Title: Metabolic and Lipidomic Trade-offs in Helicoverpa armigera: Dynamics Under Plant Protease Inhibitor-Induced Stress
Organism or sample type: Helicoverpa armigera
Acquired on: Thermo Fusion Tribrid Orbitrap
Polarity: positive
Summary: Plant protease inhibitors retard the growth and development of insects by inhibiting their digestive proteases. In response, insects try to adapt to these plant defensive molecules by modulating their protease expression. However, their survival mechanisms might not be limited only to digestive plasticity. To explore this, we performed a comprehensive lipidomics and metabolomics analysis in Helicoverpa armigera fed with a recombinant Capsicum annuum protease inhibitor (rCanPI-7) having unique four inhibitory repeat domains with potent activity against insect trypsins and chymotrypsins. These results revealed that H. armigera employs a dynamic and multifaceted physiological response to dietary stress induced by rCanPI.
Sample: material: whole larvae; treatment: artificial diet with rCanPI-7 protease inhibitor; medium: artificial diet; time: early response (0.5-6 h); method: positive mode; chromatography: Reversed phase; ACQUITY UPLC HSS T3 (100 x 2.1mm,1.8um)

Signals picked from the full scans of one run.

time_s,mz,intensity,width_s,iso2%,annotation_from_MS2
806,860.733,1.0e7,13,-,
806,865.689,2.2e6,11,-,
806,668.619,1.5e6,11,-,DG 38:1; C41H78O5 [M+NH4]+
808,886.749,2.0e7,17,-,
808,891.704,3.5e6,17,-,
810,912.765,1.0e8,13,-,
810,917.719,2.1e7,15,-,
810,939.777,3.5e6,13,-,
810,933.694,1.4e6,15,-,
812,269.226,3.2e6,11,-,
812,684.613,2.7e6,17,12,TG 38:0; C41H78O6 [M+NH4]+
812,694.634,1.8e6,13,11,DG 40:2; C43H80O5 [M+NH4]+
815,699.595,1.4e6,11,-,
817,874.749,5.0e6,13,-,
817,900.765,1.7e6,11,-,
817,918.799,1.3e6,22,-,
819,787.669,3.1e6,20,-,
823,816.647,8.1e6,26,15,C46H90NO8P [M+H]+
823,836.734,2.5e6,15,-,
823,867.705,2.3e6,15,-,
825,862.749,1.2e7,18,-,
825,782.645,1.4e6,11,16,
827,888.765,1.3e8,13,-,C55H102NO7+
827,919.735,1.9e7,18,-,
827,893.720,1.2e7,15,-,
827,941.792,4.7e6,16,15,
827,884.735,1.6e6,13,-,
828,914.781,1.8e8,15,-,
832,812.655,5.0e7,13,19,
832,795.628,3.4e6,13,20,
832,817.610,2.5e6,11,20,
832,839.666,1.4e6,11,12,
834,876.765,4.7e6,15,-,
834,800.653,2.3e6,23,-,
834,892.739,1.4e6,11,-,
836,902.780,3.3e6,14,-,
836,712.645,1.7e6,13,12,TG 40:0; C43H82O6 [M+NH4]+
837,842.663,4.2e6,25,15,PC 40:2; C48H92NO8P [M+H]+
837,838.749,1.7e6,13,18,C51H100NO7+
839,764.676,2.2e6,13,12,
841,816.707,1.5e7,12,-,
841,790.691,3.2e6,18,15,TG 46:3; C49H88O6 [M+NH4]+
843,895.735,1.0e7,14,-,
843,869.721,1.4e6,22,-,
845,916.796,1.5e8,14,-,
845,890.781,1.4e8,14,-,C55H104NO7+
845,864.765,1.7e7,14,-,
845,921.750,1.4e7,18,-,
845,943.808,3.6e6,20,14,
846,868.739,3.0e7,12,-,
846,842.723,1.5e7,16,-,
846,942.813,2.5e6,14,-,
846,873.694,1.7e6,14,-,
848,894.754,5.1e7,12,-,
850,899.709,3.0e6,12,-,
850,778.692,2.2e6,12,-,TG 45:2; C48H88O6 [M+NH4]+
852,830.723,1.3e7,11,17,TG 49:4; C52H92O6 [M+NH4]+
852,904.796,4.4e6,14,-,
852,804.707,4.0e6,12,-,TG 47:3; C50H90O6 [M+NH4]+
852,878.781,2.7e6,14,-,
854,882.755,9.5e6,9,-,TG 53:6; C56H96O6 [M+NH4]+
855,892.796,5.3e7,14,18,
855,856.738,3.0e7,9,17,TG 51:5; C54H94O6 [M+NH4]+
855,866.781,7.7e6,12,19,
855,897.748,4.0e6,7,-,
855,923.761,3.8e6,20,22,
855,766.692,2.5e6,9,15,TG 44:1; C47H88O6 [M+NH4]+
855,861.694,1.6e6,7,13,
855,740.676,1.3e6,11,-,
857,818.723,2.9e7,12,-,
857,792.707,2.4e7,7,15,
857,849.694,4.9e6,7,-,
859,844.739,1.9e8,12,-,TG 50:4; C53H94O6 [M+NH4]+
859,847.748,6.8e6,14,-,C52H99N2O6+
861,202.078,1.3e6,10,-,
862,896.771,1.2e9,12,-,
862,870.755,1.5e8,16,-,
862,918.811,5.5e7,18,-,C57H104O7 [M+NH4]+
862,901.725,1.2e7,16,-,
862,599.504,3.3e6,7,-,
862,224.191,2.5e6,12,-,
862,880.718,2.1e6,14,-,
862,879.744,2.0e6,7,-,
862,901.784,1.7e6,12,-,
862,224.195,1.6e6,12,-,
864,923.783,7.6e6,14,-,
864,944.828,4.7e6,16,20,C59H110NO7+
864,896.839,2.0e6,12,-,
864,224.442,1.5e6,12,-,
868,896.729,6.4e6,12,-,
868,906.812,2.0e6,16,-,C56H108NO7+
868,875.711,1.8e6,17,-,
869,858.755,1.2e8,9,19,TG 51:4; C54H96O6 [M+NH4]+
869,884.771,3.6e7,9,21,
869,806.724,8.9e6,10,-,TG 47:2; C50H92O6 [M+NH4]+
869,705.583,3.7e6,7,-,
869,910.786,2.1e6,7,-,TG 55:6; C58H100O6 [M+NH4]+
869,863.710,1.9e6,9,-,C54H96O6 [M+Na]+
869,780.708,1.6e6,10,-,TG 45:1; C48H90O6 [M+NH4]+
871,700.628,1.5e8,7,9,
871,832.740,2.7e7,9,17,TG 49:3; C52H94O6 [M+NH4]+
871,920.822,1.4e7,28,16,
871,683.601,1.3e7,7,9,
871,794.724,1.3e7,7,-,
871,895.817,2.6e6,10,-,
871,768.708,1.7e6,10,-,
873,846.755,1.7e8,15,-,
873,820.739,7.1e7,12,-,
873,694.671,1.9e6,12,-,C44H88NO4+
873,851.709,1.8e6,10,-,C53H96O6 [M+Na]+
875,849.765,5.9e6,12,-,C52H101N2O6+
876,898.837,4.2e6,14,-,
876,873.823,2.7e6,10,-,
876,872.707,2.6e6,14,-,
876,898.720,2.4e6,26,-,
876,218.195,1.3e6,15,-,
878,898.786,9.4e8,15,-,TG 54:5; C57H100O6 [M+NH4]+
878,872.771,8.8e8,15,-,
878,873.723,3.9e6,14,-,
878,224.695,1.8e6,14,-,
878,899.831,1.8e6,14,-,
878,218.191,1.8e6,14,-,
880,872.731,4.2e6,12,-,
880,898.743,2.7e6,10,-,
880,946.844,2.3e6,26,-,
880,898.853,1.5e6,14,-,
881,925.798,5.1e6,15,-,
883,903.741,6.9e6,15,-,C57H100O6 [M+Na]+
883,877.726,5.7e6,17,-,
883,924.802,3.4e6,14,-,
885,860.771,6.5e7,10,20,TG 51:3; C54H98O6 [M+NH4]+
885,886.786,4.6e7,9,17,TG 53:4; C56H100O6 [M+NH4]+
885,834.755,2.3e7,9,20,TG 49:2; C52H96O6 [M+NH4]+
885,808.740,2.6e6,10,-,
886,912.802,4.5e6,9,-,
888,822.755,2.9e7,17,-,TG 48:1; C51H96O6 [M+NH4]+
890,796.740,2.1e6,17,-,TG 46:0; C49H94O6 [M+NH4]+
891,722.702,2.9e6,10,18,C46H92NO4+
895,874.786,9.9e8,15,-,
895,900.801,6.1e8,15,-,
895,848.771,1.4e8,17,-,TG 50:2; C53H98O6 [M+NH4]+
895,926.818,1.3e7,15,29,TG 56:5; C59H104O6 [M+NH4]+
895,601.519,3.4e6,14,-,C39H70O5 [M+H-H2O]+
895,575.504,2.1e6,14,-,
895,218.695,1.9e6,15,-,
895,853.727,1.6e6,14,-,
897,874.746,4.9e6,15,-,
897,905.757,4.0e6,17,-,
898,874.736,6.5e6,15,-,
898,875.738,3.3e6,17,-,
898,900.748,3.1e6,17,-,
898,874.722,2.5e6,15,-,
900,862.787,3.2e7,12,19,
900,836.771,1.1e7,10,15,TG 49:1; C52H98O6 [M+NH4]+
900,879.741,6.4e6,19,-,
900,810.756,1.6e6,8,-,
902,888.802,4.3e7,10,20,
902,914.817,1.1e7,10,-,
905,577.519,1.7e6,26,-,C37H70O5 [M+H-H2O]+
905,603.535,1.5e6,17,-,C39H71O4+
907,850.786,1.1e8,19,-,
912,876.801,5.1e8,19,-,TG 52:2; C55H102O6 [M+NH4]+
912,902.817,3.3e8,19,-,TG 54:3; C57H104O6 [M+NH4]+
912,928.833,3.6e7,16,-,TG 56:4; C59H106O6 [M+NH4]+
912,852.793,1.9e7,19,-,
912,824.771,7.0e6,18,15,
912,750.734,3.0e6,12,15,C48H96NO4+
912,877.754,2.4e6,14,-,
912,908.775,2.2e6,19,-,
917,890.818,2.9e7,11,-,TG 53:2; C56H104O6 [M+NH4]+
917,916.833,1.7e7,11,-,
917,864.803,1.6e7,11,22,
917,881.757,5.7e6,21,-,C55H102O6 [M+Na]+
917,907.772,3.6e6,19,-,
917,954.849,2.1e6,16,-,TG 58:5; C61H108O6 [M+NH4]+
917,838.786,1.7e6,11,20,TG 49:0; C52H100O6 [M+NH4]+
917,855.742,1.5e6,19,-,
917,893.827,1.3e6,11,-,C55H109N2O6+
919,942.849,1.8e6,12,-,TG 57:4; C60H108O6 [M+NH4]+
924,878.816,1.7e8,18,17,TG 52:1; C55H104O6 [M+NH4]+
926,904.832,1.7e8,18,-,TG 54:2; C57H106O6 [M+NH4]+
926,930.849,6.1e7,16,-,
926,853.806,4.7e6,18,7,
928,956.864,2.3e7,16,-,TG 58:4; C61H110O6 [M+NH4]+
928,778.765,3.5e6,12,17,
933,892.834,1.1e7,12,17,TG 53:1; C56H106O6 [M+NH4]+
935,918.849,1.5e7,14,-,TG 55:2; C58H108O6 [M+NH4]+
935,944.865,5.0e6,13,-,TG 57:3; C60H110O6 [M+NH4]+
935,909.788,3.5e6,23,-,C57H106O6 [M+Na]+
935,883.773,3.3e6,21,19,C55H104O6 [M+Na]+
935,870.696,1.5e6,43,-,C50H96NO8P [M+H]+
935,935.804,1.5e6,21,-,C59H108NaO6+
937,970.880,6.0e6,11,-,TG 59:4; C62H112O6 [M+NH4]+
940,906.847,5.4e7,16,19,TG 54:1; C57H108O6 [M+NH4]+
940,911.804,2.3e6,22,-,
942,932.864,7.2e7,16,-,TG 56:2; C59H110O6 [M+NH4]+
942,958.880,4.5e7,15,-,TG 58:3; C61H112O6 [M+NH4]+
946,984.896,1.8e7,15,-,TG 60:4; C63H114O6 [M+NH4]+
946,963.835,2.6e6,18,-,C61H112O6 [M+Na]+
948,806.797,4.0e6,13,15,
948,937.820,3.4e6,20,-,C59H110O6 [M+Na]+
950,920.865,6.8e6,11,21,
951,972.896,1.1e7,9,-,TG 59:3; C62H114O6 [M+NH4]+
951,946.880,1.1e7,13,-,TG 57:2; C60H112O6 [M+NH4]+
953,998.912,1.3e6,11,-,TG 61:4; C64H116O6 [M+NH4]+
959,934.880,3.7e7,15,21,
961,960.896,5.5e7,13,-,TG 58:2; C61H114O6 [M+NH4]+
961,986.912,3.0e7,13,-,TG 60:3; C63H116O6 [M+NH4]+
961,965.851,5.3e6,18,-,C61H114NaO6+
961,939.835,2.8e6,20,20,C59H112O6 [M+Na]+
962,1012.928,3.5e6,18,-,TG 62:4; C65H118O6 [M+NH4]+
962,991.867,2.5e6,16,-,C63H116O6 [M+Na]+
966,834.828,4.4e6,13,19,
968,948.896,5.7e6,13,24,TG 57:1; C60H114O6 [M+NH4]+
970,974.912,6.7e6,13,24,TG 59:2; C62H116O6 [M+NH4]+
970,1000.927,1.8e6,15,-,TG 61:3; C64H118O6 [M+NH4]+
977,962.912,2.5e7,13,23,TG 58:1; C61H116O6 [M+NH4]+
979,988.927,1.6e7,13,25,TG 60:2; C63H118O6 [M+NH4]+
979,1014.943,4.4e6,15,-,TG 62:3; C65H120O6 [M+NH4]+
979,967.867,3.7e6,17,24,C61H116NaO6+
979,993.882,2.3e6,17,-,C63H118NaO6+
986,862.860,1.8e6,13,19,
988,976.927,2.6e6,13,21,C62H122NO6+
988,1002.943,1.4e6,15,-,TG 61:2; C64H120O6 [M+NH4]+
999,991.947,2.3e6,13,8,
1001,1016.959,3.0e6,15,27,TG 62:2; C65H122O6 [M+NH4]+
